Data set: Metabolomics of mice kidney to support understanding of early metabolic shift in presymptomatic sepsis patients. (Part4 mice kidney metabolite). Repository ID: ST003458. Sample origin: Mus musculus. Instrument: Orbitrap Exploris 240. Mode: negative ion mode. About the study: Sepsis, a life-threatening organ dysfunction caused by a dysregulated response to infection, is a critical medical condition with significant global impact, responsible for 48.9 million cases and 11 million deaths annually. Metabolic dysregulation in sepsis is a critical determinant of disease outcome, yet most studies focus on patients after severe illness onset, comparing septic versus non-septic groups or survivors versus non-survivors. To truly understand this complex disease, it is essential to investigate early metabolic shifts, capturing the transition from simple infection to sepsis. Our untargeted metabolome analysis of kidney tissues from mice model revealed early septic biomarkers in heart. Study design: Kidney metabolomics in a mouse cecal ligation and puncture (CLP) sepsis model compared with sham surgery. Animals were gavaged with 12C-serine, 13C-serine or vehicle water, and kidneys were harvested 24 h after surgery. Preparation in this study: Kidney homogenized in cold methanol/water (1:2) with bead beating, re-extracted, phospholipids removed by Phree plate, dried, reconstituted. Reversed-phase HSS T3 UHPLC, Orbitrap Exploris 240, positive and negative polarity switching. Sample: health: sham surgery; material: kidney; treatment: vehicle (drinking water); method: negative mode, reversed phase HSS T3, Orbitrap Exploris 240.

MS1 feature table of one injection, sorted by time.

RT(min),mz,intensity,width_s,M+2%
1.85,203.890,4.1e4,10,-
1.89,549.168,7.2e4,2,-
1.89,323.029,5.5e4,2,-
1.89,456.023,5.0e4,2,-
1.91,329.966,3.2e5,3,-
1.91,337.997,2.2e5,3,-
1.91,348.026,1.8e5,3,-
1.91,173.093,1.3e5,3,-
1.91,303.029,7.9e4,3,-
1.91,339.994,7.6e4,3,-
1.91,465.787,7.5e4,13,-
1.91,291.992,5.5e4,3,-
1.91,286.026,5.3e4,3,-
1.92,304.869,2.1e5,28,-
1.92,348.859,1.9e5,33,-
1.92,272.173,1.5e5,3,-
1.92,511.792,8.7e4,13,-
1.93,272.958,2.2e5,3,-
1.93,258.978,2.1e5,3,-
1.93,304.984,1.8e5,3,-
1.93,128.035,1.6e5,3,-
1.93,305.992,1.3e5,3,-
1.93,463.923,1.2e5,2,-
1.93,284.926,1.2e5,3,-
1.93,170.833,1.0e5,13,-
1.93,170.871,9.7e4,25,-
1.93,262.929,9.2e4,2,-
1.93,183.848,9.1e4,8,-
1.93,134.988,8.2e4,27,-
1.93,180.973,8.2e4,27,-
1.93,128.878,7.6e4,14,-
1.93,286.923,7.5e4,2,-
1.93,274.859,7.5e4,28,-
1.93,339.838,7.2e4,11,38
1.93,322.900,6.9e4,3,-
1.93,185.845,6.3e4,4,-
1.93,294.955,6.3e4,3,-
1.93,252.900,6.3e4,3,-
1.93,168.836,6.1e4,10,-
1.93,626.856,5.6e4,2,-
1.93,172.830,5.6e4,13,-
1.93,228.968,5.4e4,3,-
1.93,372.971,5.3e4,3,-
1.93,314.000,5.1e4,2,-
1.93,271.141,4.9e4,3,-
1.93,248.950,4.8e4,2,-
1.93,162.893,4.0e4,26,-
1.93,145.941,4.0e4,49,-
1.93,254.897,4.0e4,3,-
1.94,164.836,1.7e5,3,-
1.94,126.881,1.3e5,14,-
1.94,285.120,1.2e5,4,-
1.94,239.903,9.9e4,14,-
1.94,180.900,9.1e4,14,-
1.94,187.861,9.0e4,4,-
1.94,136.910,8.6e4,24,-
1.94,178.018,8.0e4,3,-
1.94,320.903,6.9e4,3,-
1.94,172.868,6.8e4,21,-
1.94,238.858,6.5e4,3,-
1.94,189.858,6.2e4,3,-
1.94,295.963,6.2e4,3,-
1.94,231.871,6.1e4,12,-
1.94,240.855,4.4e4,3,-
1.96,219.845,2.4e5,12,-
1.96,229.874,1.7e5,13,-
1.96,333.121,1.1e5,3,-
1.96,256.955,7.5e4,9,-
1.97,257.819,1.4e5,12,-
1.97,255.822,1.4e5,12,-
1.97,244.167,8.2e4,3,-
1.97,119.035,5.4e4,3,-
1.97,259.816,5.1e4,12,-
1.98,197.808,2.1e5,13,-
1.98,195.811,1.6e5,13,-
1.98,261.109,1.5e5,3,-
1.98,353.913,1.2e5,4,-
1.98,355.910,1.1e5,4,-
1.98,199.805,9.7e4,13,-
1.98,321.930,9.2e4,4,-
1.98,340.943,7.3e4,4,-
1.98,134.895,5.6e4,6,-
1.98,315.941,5.5e4,4,-
1.98,395.953,5.4e4,4,-
1.98,357.907,4.0e4,3,-
1.98,328.969,3.9e4,4,-
1.99,129.936,2.8e5,7,-
1.99,116.929,2.7e5,15,-
1.99,144.923,1.5e5,7,-
1.99,173.926,1.2e5,7,-
1.99,85.947,1.0e5,6,-
1.99,119.908,9.3e4,7,-
1.99,115.921,6.0e4,4,-
1.99,101.934,5.7e4,6,-
1.99,285.853,5.0e4,6,-
1.99,240.872,4.4e4,7,-
1.99,163.897,3.8e4,6,-
2.01,101.941,1.4e5,26,-
2.01,148.879,8.7e4,14,-
2.01,283.856,7.7e4,7,-
2.01,91.912,7.3e4,13,-
2.01,248.904,7.2e4,13,-
2.01,303.913,6.8e4,12,-
2.01,221.947,5.5e4,13,-
2.01,220.909,5.3e4,8,-
2.01,352.854,4.9e4,12,-
2.01,496.790,4.4e4,13,-
2.02,161.850,2.4e5,8,-
2.02,187.874,1.9e5,7,-
2.02,123.902,1.6e5,26,-
2.02,238.875,1.2e5,12,-
2.02,179.936,1.1e5,27,-
2.02,293.885,9.2e4,12,-
2.02,123.878,8.9e4,12,-
2.02,275.918,8.4e4,7,-
2.02,265.890,8.3e4,7,-
2.02,141.913,5.9e4,26,-
2.02,210.879,5.8e4,6,-
2.02,169.907,5.4e4,8,-
2.02,157.863,5.0e4,7,-
2.02,309.856,4.0e4,6,-
2.02,211.918,3.9e4,10,-
2.02,177.845,3.9e4,10,-
2.03,163.847,2.3e5,12,-
2.03,221.842,1.5e5,13,-
2.03,189.871,1.3e5,7,-
2.03,153.913,1.3e5,12,-
2.03,223.902,9.4e4,13,-
2.03,307.856,8.2e4,14,-
2.03,165.844,7.8e4,8,-
2.03,252.916,5.7e4,6,-
2.03,230.843,5.4e4,12,-
2.03,265.851,5.1e4,13,-
2.03,656.715,4.6e4,5,-
2.03,155.910,3.9e4,12,-
2.04,213.873,9.7e4,12,-
2.04,133.907,8.3e4,14,-
2.04,228.846,7.9e4,12,-
2.04,145.881,5.3e4,6,-
2.04,242.887,4.6e4,7,-
2.07,201.957,1.1e5,5,-
2.09,185.963,2.5e5,4,-
2.09,229.972,2.1e5,6,-
2.09,203.014,2.0e5,5,-
2.09,332.900,1.3e5,6,29
2.09,376.927,1.2e5,5,-
2.09,375.918,9.9e4,5,-
2.09,115.021,9.8e4,6,-
2.09,189.957,9.4e4,7,-
2.09,390.906,7.9e4,4,-
2.09,240.984,7.4e4,5,-
2.09,267.944,6.7e4,9,-
2.09,432.917,6.3e4,4,-
2.09,418.901,5.4e4,4,-
2.09,311.009,5.3e4,4,-
2.09,133.014,5.3e4,6,-
2.09,266.983,5.1e4,4,-
2.09,191.020,4.9e4,5,-
2.09,263.009,4.9e4,4,-
2.09,421.922,4.3e4,6,-
2.09,411.894,4.3e4,5,-
2.09,322.872,3.9e4,6,-
2.11,188.949,3.0e5,4,-
2.11,99.926,2.9e5,3,-
2.11,227.973,2.9e5,4,-
2.11,87.009,2.2e5,4,-
2.11,221.012,2.0e5,4,-
2.11,144.959,1.8e5,5,-
2.11,245.965,1.7e5,3,-
2.11,233.947,1.7e5,9,-
2.11,71.014,1.5e5,4,-
2.11,464.942,1.4e5,5,-
2.11,201.038,1.4e5,4,-
2.11,242.979,1.3e5,4,-
2.11,174.962,1.3e5,4,-
2.11,171.968,9.6e4,3,-
2.11,228.937,9.1e4,4,-
2.11,156.952,8.9e4,3,-
2.11,201.071,7.0e4,4,-
2.11,127.957,6.5e4,6,-
2.11,236.971,6.0e4,4,-
2.11,217.883,5.7e4,11,-
2.11,455.948,5.6e4,4,-
2.11,190.949,5.6e4,4,-
2.11,143.952,5.3e4,7,-
2.11,218.982,4.5e4,5,-
2.11,323.007,4.4e4,4,-
2.11,416.922,4.4e4,3,-
2.11,230.980,4.4e4,3,-
2.11,203.074,3.9e4,3,-
2.12,231.099,3.1e5,4,-
2.12,410.887,7.5e4,6,-
2.12,196.957,5.2e4,8,-
2.13,346.880,2.4e5,7,-
2.13,420.916,1.6e5,6,-
2.13,392.885,8.0e4,6,-
2.13,262.087,4.0e4,2,-
2.14,178.920,3.0e5,7,-
2.14,377.898,9.1e4,7,-
2.14,180.917,8.7e4,7,-
2.14,367.869,5.8e4,7,-
2.14,188.921,5.6e4,6,-
2.14,535.830,5.2e4,6,-
2.15,102.949,2.4e5,14,-
2.15,186.923,7.3e4,6,-
2.15,334.879,6.6e4,9,-
2.15,214.897,5.3e4,7,-
2.15,261.073,4.7e4,3,-
2.16,223.918,1.5e5,13,-
2.16,244.130,1.2e5,4,-
2.16,262.909,1.0e5,6,-
2.16,259.910,7.4e4,6,-
2.16,179.928,6.7e4,11,-
2.16,256.911,5.9e4,9,-
2.16,339.838,4.8e4,9,-
2.16,264.912,4.0e4,6,-
2.18,132.868,3.1e5,9,-
2.18,134.865,2.7e5,6,-
2.18,136.863,1.0e5,9,-
2.18,260.909,7.0e4,7,-
2.18,225.915,5.1e4,9,-
2.18,422.896,4.7e4,8,-
2.18,187.109,4.5e4,6,-
2.18,183.848,4.3e4,5,-
2.19,213.889,3.1e5,12,-
2.19,215.886,2.1e5,12,-
2.19,146.046,7.1e4,4,-
2.19,171.896,5.8e4,12,-
2.19,379.877,4.9e4,11,-
2.19,258.909,4.2e4,7,-
2.20,169.899,8.8e4,12,-
2.20,234.934,4.9e4,4,-
2.21,201.958,3.1e5,4,-
2.21,157.968,1.9e5,4,-
2.21,341.984,1.2e5,4,-
2.21,99.926,1.1e5,4,-
2.21,155.952,8.7e4,4,-
2.21,127.957,7.0e4,4,-
2.21,343.981,6.8e4,4,-
2.21,172.947,6.4e4,9,-
2.21,241.974,4.9e4,4,-
2.21,352.013,4.7e4,4,-
2.21,199.978,4.4e4,4,-
2.21,173.093,4.1e4,4,-
2.21,174.963,3.9e4,5,-
2.29,102.934,6.8e4,5,-
2.30,210.879,4.9e4,7,-
2.31,116.929,3.0e5,15,-
2.31,129.936,3.0e5,7,-
2.31,144.923,1.8e5,7,23
2.31,123.902,1.4e5,18,-
2.31,134.895,5.7e4,3,-
2.33,237.055,8.1e4,4,-
2.33,157.931,5.6e4,6,-
2.33,320.865,4.2e4,10,-
2.34,451.905,3.2e5,3,-
2.34,132.868,3.0e5,4,-
2.34,282.937,2.8e5,4,-
2.34,442.017,2.6e5,3,-
2.34,272.909,2.6e5,4,-
2.34,304.869,2.4e5,11,-
2.34,162.839,2.3e5,4,-
2.34,134.865,2.3e5,4,-
2.34,160.842,2.2e5,5,-
2.34,155.874,2.2e5,4,-
2.34,348.859,2.2e5,18,-
2.34,336.992,2.1e5,3,-
2.34,293.975,2.0e5,4,-
2.34,360.953,2.0e5,4,-
2.34,248.976,2.0e5,3,-
2.34,326.964,1.9e5,3,-
2.34,274.906,1.7e5,4,-
2.34,157.872,1.6e5,3,-
2.34,290.987,1.5e5,3,-
2.34,614.838,1.4e5,4,-
2.34,385.983,1.4e5,3,-
2.34,283.946,1.2e5,4,-
2.34,301.982,1.1e5,4,-
2.34,308.885,1.1e5,5,-
2.34,232.931,1.1e5,6,-
2.34,136.863,9.9e4,4,-
2.34,463.999,9.6e4,3,-
2.34,233.953,9.6e4,2,-
2.34,350.925,9.1e4,4,-
2.34,238.948,8.7e4,4,-
2.34,223.924,8.5e4,2,-
2.34,284.934,8.4e4,4,-
2.34,126.881,8.2e4,5,-
2.34,338.972,7.9e4,4,-
2.34,188.941,7.7e4,7,-
2.34,406.959,7.2e4,4,-
2.34,305.944,7.0e4,4,-
2.34,405.899,7.0e4,3,-
2.34,328.960,6.8e4,3,-
2.34,128.878,6.2e4,4,-
2.34,229.937,6.1e4,5,-
2.34,290.971,5.7e4,4,-
2.34,630.966,5.6e4,3,-
2.34,213.918,5.3e4,5,-
2.34,404.979,5.3e4,4,-
2.34,349.867,5.2e4,4,-
2.34,441.876,5.1e4,3,-
2.34,203.890,5.1e4,10,-
2.34,183.848,5.0e4,3,-
2.34,294.962,4.3e4,4,-
2.34,189.858,4.2e4,4,-
2.34,143.952,4.2e4,5,-
2.34,228.919,4.1e4,4,-
2.34,285.942,4.0e4,3,-
2.34,439.904,4.0e4,4,-
2.34,339.839,4.0e4,4,-
2.35,310.882,1.2e5,4,-
2.35,158.908,7.1e4,8,-
2.35,185.947,5.2e4,5,-
2.35,299.919,4.7e4,5,-
2.35,312.879,4.4e4,4,-
2.35,410.901,4.3e4,4,-
2.35,172.830,4.1e4,8,-
2.36,170.833,7.5e4,15,-
2.36,168.836,6.4e4,7,-
2.36,102.934,6.3e4,5,-
2.40,201.957,1.3e5,3,-
2.40,101.934,8.6e4,3,-
2.40,85.947,8.4e4,7,-
2.40,285.874,8.1e4,4,-
2.40,243.968,8.0e4,5,-
2.40,119.908,7.7e4,5,-
2.40,99.926,6.4e4,5,-
2.40,287.871,5.5e4,4,-
2.40,115.921,5.2e4,15,-
2.40,275.845,4.5e4,4,-
2.40,277.842,4.4e4,4,-
2.41,295.903,8.4e4,4,-
2.41,115.004,6.5e4,4,-
2.41,305.932,6.2e4,5,-
2.42,303.913,8.7e4,17,-
2.42,102.934,8.0e4,9,-
2.44,656.715,7.3e4,13,-
2.44,147.030,4.1e4,6,-
2.46,134.865,2.7e5,6,-
2.46,155.874,2.2e5,7,-
2.46,229.874,1.8e5,39,-
2.46,157.872,1.5e5,7,-
2.46,180.900,1.1e5,23,-
2.46,136.863,1.1e5,5,-
2.46,136.910,7.4e4,19,-
2.46,187.861,4.5e4,4,-
2.47,221.842,1.4e5,30,-
2.47,256.955,5.9e4,11,-
2.48,258.182,9.6e4,4,-
2.49,219.845,2.0e5,70,-
2.49,145.881,7.1e4,9,-
2.49,208.918,5.1e4,5,-
2.51,187.874,2.6e5,9,-
2.51,197.808,2.6e5,6,-
2.51,195.811,2.2e5,9,-
2.51,199.805,1.6e5,7,-
2.51,213.873,1.4e5,15,-
2.51,228.846,1.2e5,9,-
2.51,165.844,1.2e5,9,-
2.51,143.884,1.2e5,15,-
2.51,283.856,9.7e4,15,-
2.51,231.871,7.1e4,17,-
2.51,203.844,5.8e4,9,-
2.51,177.845,5.7e4,9,-
2.51,265.851,5.1e4,27,-
2.51,171.879,4.8e4,10,-
2.52,129.867,1.9e5,17,-
2.52,238.875,1.4e5,16,-
2.52,123.878,1.2e5,16,-
2.52,230.843,7.8e4,9,-
2.52,240.872,5.5e4,11,-
2.52,179.842,4.4e4,10,-
2.53,150.876,4.1e4,23,-
2.54,189.871,1.7e5,10,-
2.54,285.853,6.2e4,9,-
2.55,173.926,1.1e5,9,-
2.55,210.879,7.2e4,16,-
2.55,119.908,6.8e4,9,-
2.55,159.860,4.0e4,16,-
2.57,100.934,2.9e5,8,-
2.57,116.929,2.8e5,7,-
2.57,293.885,1.1e5,17,-
2.57,265.890,9.7e4,16,-
2.57,252.916,6.8e4,17,-
2.57,157.863,4.7e4,17,-
2.57,216.871,4.2e4,9,-
2.58,248.904,8.0e4,24,-
2.60,116.929,2.8e5,4,-
2.60,210.958,1.9e5,7,-
2.60,256.963,1.5e5,7,-
2.60,85.947,1.1e5,9,-
2.60,246.934,7.6e4,4,-
2.60,102.934,7.5e4,8,-
2.60,101.934,5.5e4,7,-
2.62,244.963,1.6e5,5,-
2.62,234.934,1.3e5,6,-
2.62,260.934,8.7e4,6,-
2.62,330.917,8.5e4,6,-
2.62,212.973,6.5e4,6,-
